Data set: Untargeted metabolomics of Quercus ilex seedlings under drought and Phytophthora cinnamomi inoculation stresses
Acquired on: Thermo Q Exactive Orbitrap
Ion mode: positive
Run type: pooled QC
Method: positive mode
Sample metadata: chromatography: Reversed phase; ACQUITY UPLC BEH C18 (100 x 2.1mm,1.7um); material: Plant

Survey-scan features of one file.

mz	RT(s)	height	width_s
517.370	618	4.2e6	5
353.267	618	2.7e6	3
512.415	618	1.8e6	4
424.362	618	1.4e6	4
556.441	618	1.0e6	4
368.219	619	2.5e6	3
187.132	619	2.3e6	2
278.145	619	2.3e6	2
561.396	619	2.2e6	5
367.245	619	9.6e5	3
172.133	620	8.6e6	3
292.203	620	6.8e6	4
194.115	620	6.4e6	2
237.221	620	4.2e6	3
109.101	620	1.6e6	4
299.305	620	1.4e6	2
356.285	620	1.1e6	8
677.371	620	4.4e6	3
104.107	620	3.5e6	3
313.273	620	8.7e5	4
313.177	621	4.1e6	3
333.239	621	3.7e6	6
329.244	621	1.4e6	2
469.328	621	1.3e6	2
149.007	621	1.0e6	21
663.464	621	9.4e5	7
325.234	622	7.7e6	3
391.224	622	3.4e6	2
437.220	622	2.1e6	5
277.213	622	2.0e6	4
370.295	622	1.9e6	5
326.200	622	1.6e6	2
409.266	622	9.0e5	8
453.292	622	8.9e5	6
253.213	623	6.7e6	3
353.268	623	4.8e6	3
425.287	623	3.6e6	2
367.281	623	2.4e6	6
431.279	623	1.1e6	6
376.318	623	6.0e6	4
374.302	623	5.2e6	4
336.325	623	1.5e6	4
352.320	623	1.2e6	4
315.253	624	3.1e6	3
335.255	624	2.4e6	9
677.371	625	8.3e6	2
497.359	625	7.4e6	4
429.318	625	6.8e6	2
347.172	625	3.0e6	2
331.284	625	2.1e6	2
605.422	625	1.5e6	5
465.282	625	1.4e6	5
313.273	625	9.5e5	8
649.449	625	8.6e5	5
457.367	625	8.4e5	4
473.344	626	4.2e6	3
517.370	626	2.8e6	3
561.396	626	2.0e6	3
357.203	627	4.3e6	3
309.239	627	1.6e6	3
267.229	627	1.1e6	4
425.377	628	6.0e6	2
370.232	628	8.6e6	2
325.321	628	5.5e6	2
245.226	628	4.1e6	2
348.238	628	3.7e6	2
580.396	628	2.4e6	3
311.305	628	2.2e6	3
438.219	628	2.1e6	2
432.203	628	2.0e6	2
339.337	628	1.9e6	2
75.560	628	1.8e6	2
184.169	628	1.5e6	4
156.138	628	1.2e6	2
210.185	628	1.1e6	2
382.188	628	1.1e6	2
198.185	628	1.1e6	2
142.122	628	8.4e5	2
311.255	629	8.1e6	5
100.075	629	1.1e6	72
522.354	630	4.8e6	2
394.352	630	3.7e6	4
544.336	630	3.1e6	2
438.378	630	2.7e6	3
377.325	630	1.9e6	4
350.326	630	1.8e6	5
619.438	630	1.6e6	5
570.456	630	1.2e6	7
151.096	630	1.1e6	4
195.122	630	9.7e5	3
496.339	631	6.8e6	3
531.386	631	5.1e6	5
518.321	631	4.2e6	3
575.412	631	3.0e6	5
277.213	631	3.0e6	3
482.404	631	2.8e6	5
526.430	631	2.4e6	5
326.245	631	2.3e6	8
498.363	631	1.2e6	4
421.352	631	1.1e6	4
